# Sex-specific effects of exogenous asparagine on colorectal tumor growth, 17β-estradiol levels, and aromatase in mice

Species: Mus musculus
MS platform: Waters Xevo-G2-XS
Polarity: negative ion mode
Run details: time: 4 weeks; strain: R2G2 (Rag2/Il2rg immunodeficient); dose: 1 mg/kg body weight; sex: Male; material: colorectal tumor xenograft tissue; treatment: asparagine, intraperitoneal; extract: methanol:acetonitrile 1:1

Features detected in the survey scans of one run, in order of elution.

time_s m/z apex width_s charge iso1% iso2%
463 478.040 9.5e2 5 - - -
463 247.056 9.0e2 4 - - -
463 229.043 9.4e2 5 - - -
464 280.033 1.0e3 4 - - -
464 242.077 3.8e3 8 - - -
464 457.044 1.9e3 5 2 37 -
464 645.579 1.7e3 4 2 51 -
465 403.998 1.7e3 4 - - -
465 182.057 1.4e3 8 - - -
465 238.889 8.7e2 3 - - -
465 389.130 1.0e3 4 - - -
465 489.051 9.8e2 4 - - -
466 228.061 1.3e3 8 - - -
467 495.102 1.4e3 4 - - -
467 606.071 1.1e3 12 - - -
467 198.998 7.5e2 3 - - -
468 255.229 9.2e2 2 1 24 -
468 356.995 8.6e2 4 - - -
468 604.069 1.7e3 4 1 27 -
468 1088.522 8.0e2 3 - - -
469 477.048 4.2e3 4 2 39 -
469 1088.773 7.7e2 3 - - -
469 645.093 1.5e3 3 - - -
469 634.071 3.6e3 6 2 38 -
470 255.232 8.0e2 2 - - -
471 173.007 2.2e3 21 1 11 -
471 610.109 4.6e3 4 1 29 16
471 238.889 9.5e2 7 - - -
472 610.114 4.5e3 5 1 29 17
472 192.021 2.6e3 16 - - -
472 418.003 1.1e3 3 - - -
472 193.022 8.4e2 16 - - -
472 668.074 1.6e3 3 1 22 -
472 640.583 8.6e2 3 - - -
472 228.061 8.0e2 6 - - -
473 633.578 4.2e3 3 1 21 -
473 387.116 1.6e3 5 1 16 -
473 477.540 8.3e2 2 2 33 -
473 622.555 1.5e3 3 1 17 -
473 426.081 1.3e3 5 - - -
473 255.229 1.0e3 4 - - -
474 476.556 2.1e3 3 - - -
474 427.077 8.8e2 4 - - -
474 653.579 7.0e3 3 2 52 -
474 425.079 6.8e3 5 - - -
476 665.212 4.9e3 4 1 27 10
476 496.557 1.9e3 2 - - -
476 242.077 1.3e3 5 - - -
476 725.232 9.9e2 3 1 28 -
476 633.084 7.6e2 3 - - -
476 320.060 6.8e3 3 1 15 4
476 240.048 3.3e3 3 - - -
476 763.188 1.2e3 4 1 28 -
476 623.063 8.1e2 3 - - -
476 622.062 3.7e3 4 2 58 -
476 129.017 7.7e2 20 - - -
477 653.086 3.3e3 3 - - -
477 497.058 1.5e3 5 1 25 -
477 805.596 7.2e2 3 - - -
478 259.021 1.1e3 4 - - -
478 582.114 1.9e3 3 1 31 -
478 611.042 9.0e2 2 2 50 -
479 234.912 8.5e2 6 - - -
479 621.571 3.0e3 3 - - -
479 642.068 5.4e3 4 2 49 -
479 622.554 2.1e3 2 2 48 -
479 422.084 1.3e3 3 - - -
480 426.021 9.5e2 4 - - -
480 565.039 8.8e2 4 - - -
480 158.924 1.5e3 3 - - -
480 786.868 1.4e3 3 2 69 -
480 340.838 1.4e3 3 - - -
480 255.229 8.8e2 9 - - -
481 641.574 4.7e3 4 - - -
481 610.550 2.9e3 4 2 43 -
481 621.073 1.5e3 2 - - -
481 156.011 1.4e3 3 - - -
481 325.580 1.4e3 2 2 28 -
481 798.602 7.6e2 4 - - -
482 397.837 8.1e2 3 - - -
482 661.576 4.1e3 3 2 53 -
482 641.080 1.8e3 3 - - -
482 610.057 1.3e3 3 - - -
483 818.605 1.9e3 3 1 19 -
483 554.119 9.6e2 3 1 28 -
483 819.110 8.8e2 3 - - -
484 661.084 1.7e3 3 - - -
484 667.062 1.7e3 3 1 36 54
484 649.095 7.9e2 4 - - -
484 794.211 7.7e2 3 - - -
484 306.070 4.7e3 3 1 13 -
484 633.122 4.5e3 4 1 31 18
484 630.059 4.0e3 3 2 48 -
484 272.086 2.4e3 3 - - -
484 611.394 1.7e3 1 - - -
484 304.059 1.7e3 3 - - -
484 338.047 1.1e3 3 - - -
484 482.960 2.7e3 3 - - -
484 709.118 1.4e3 4 1 34 -
484 786.591 1.2e3 2 1 37 -
485 798.100 9.9e2 5 2 67 -
486 629.569 2.3e3 2 - - -
486 806.590 2.0e3 3 2 71 -
486 650.067 2.5e3 3 1 17 -
486 650.561 1.0e3 3 2 40 -
486 821.102 7.7e2 4 2 90 -
486 535.082 5.4e3 2 2 38 -
486 775.076 2.2e3 3 2 74 -
486 649.569 1.8e3 3 - - -
486 805.602 1.1e3 3 - - -
486 255.232 8.7e2 4 - - -
487 982.634 1.5e3 3 2 87 -
487 826.105 3.7e3 2 2 68 -
487 825.607 1.5e3 2 - - -
487 649.084 8.4e2 3 - - -
488 795.079 1.3e3 3 1 30 -
488 774.092 1.2e3 2 2 132 -
488 173.006 1.2e3 12 - - -
488 662.586 9.9e2 2 2 56 -
489 794.095 1.3e3 3 2 135 -
489 970.620 1.5e3 2 2 117 -
489 506.056 1.1e3 2 - - -
490 814.096 9.2e2 2 2 116 -
490 986.130 7.7e2 2 - - -
490 762.576 7.8e2 2 2 102 -
490 651.068 7.7e2 4 - - -
490 255.229 9.8e2 22 - - -
491 1034.495 4.2e3 2 3 165 -
491 783.075 8.4e2 2 2 102 -
491 990.628 1.1e3 3 2 73 -
491 782.584 1.0e3 2 - - -
492 946.445 1.7e3 2 - - -
492 946.193 1.4e3 2 2 96 -
492 802.584 8.5e2 3 - - -
492 757.157 7.8e2 2 - - -
492 670.585 7.5e2 2 - - -
492 998.625 1.4e3 2 2 64 -
493 338.988 4.3e3 4 - - -
493 398.822 4.1e3 2 - - -
493 947.105 1.3e3 3 2 67 -
493 802.092 9.4e2 2 - - -
495 145.096 2.0e3 8 - - -
497 238.892 8.4e2 3 - - -
497 976.125 9.0e2 2 - - -
497 976.456 7.6e2 2 - - -
498 986.095 9.2e2 2 - - -
498 216.999 7.4e2 3 - - -
499 625.185 7.6e2 2 - - -
504 248.971 1.4e3 10 - - -
504 234.912 1.3e3 19 - - -
508 174.945 1.1e3 18 - - -
509 255.232 7.8e2 2 - - -
516 255.229 9.9e2 10 - - -
522 234.912 1.5e3 5 - - -
522 216.999 7.7e2 7 - - -
525 234.915 1.3e3 1 - - -
525 255.229 8.9e2 4 - - -
529 154.060 1.2e3 71 - - -
529 248.971 1.3e3 3 - - -
530 234.912 1.4e3 5 - - -
538 255.229 7.6e2 5 - - -
539 248.968 1.2e3 5 - - -
539 234.915 1.3e3 3 - - -
539 274.880 7.3e2 5 - - -
542 234.912 1.2e3 5 - - -
545 292.890 1.8e3 26 - - -
546 255.229 8.2e2 14 - - -
547 233.921 9.2e2 20 - - -
547 234.918 1.1e3 3 - - -
551 274.880 8.9e2 3 - - -
553 233.921 9.8e2 6 - - -
554 234.918 9.8e2 6 - - -
554 166.984 9.5e2 3 - - -
557 116.927 7.5e2 24 - - -
557 233.924 9.2e2 2 - - -
558 248.971 1.6e3 11 - - -
560 166.982 1.1e3 36 - - -
560 274.880 8.4e2 5 - - -
560 201.024 1.2e3 107 - - -
562 255.229 8.4e2 12 - - -
567 274.880 1.1e3 5 - - -
568 214.911 7.8e2 25 - - -
572 195.904 1.3e3 39 - - -
573 272.881 1.8e3 26 1 23 62
574 194.904 6.7e3 50 - - -
576 141.015 1.3e3 41 - - -
577 283.263 8.8e2 4 - - -
578 233.921 2.1e3 22 - - -
578 174.952 2.4e3 47 - - -
580 274.877 2.7e3 3 - - -
580 173.956 2.8e3 37 - - -
580 234.918 2.1e3 4 - - -
582 155.945 2.0e3 30 - - -
582 156.943 1.6e3 25 - - -
582 293.890 1.6e3 19 - - -
583 234.915 1.9e3 2 - - -
583 293.885 1.6e3 2 - - -
583 274.877 2.8e3 3 - - -
583 294.885 1.6e3 8 - - -
584 310.900 1.6e3 22 - - -
